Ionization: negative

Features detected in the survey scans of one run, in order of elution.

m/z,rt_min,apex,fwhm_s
197.802,17.55,1.3e1,9
118.900,17.56,3.2e1,8
236.816,17.56,2.9e1,4
696.552,17.56,2.5e1,3
137.887,17.56,2.1e1,4
887.650,17.56,1.7e1,5
737.592,17.56,1.6e1,3
714.174,17.56,1.1e1,3
721.465,17.56,7.1e0,3
573.389,17.57,9.1e0,3
1002.275,17.57,9.1e0,4
683.497,17.58,2.6e1,6
167.836,17.58,6.1e0,3
339.199,17.59,2.1e1,4
215.816,17.59,1.2e1,4
764.569,17.59,1.2e1,3
113.985,17.59,7.1e0,5
312.733,17.60,3.3e1,4
306.819,17.60,8.1e0,3
212.837,17.61,3.5e1,3
925.220,17.61,2.1e1,9
518.960,17.61,9.1e0,5
292.776,17.61,5.1e0,6
684.491,17.62,1.9e1,7
681.491,17.62,1.9e1,4
198.862,17.62,1.7e1,9
639.463,17.62,1.0e1,3
903.604,17.62,7.1e0,5
738.586,17.63,1.0e1,3
523.344,17.63,1.0e1,4
118.926,17.64,1.1e1,4
145.925,17.64,1.1e1,5
947.207,17.64,6.3e0,3
125.927,17.65,2.7e1,3
263.162,17.66,2.9e1,5
150.892,17.66,1.3e1,5
637.137,17.66,1.2e1,3
877.629,17.66,5.9e0,3
807.619,17.67,1.9e1,4
1001.233,17.67,1.4e1,4
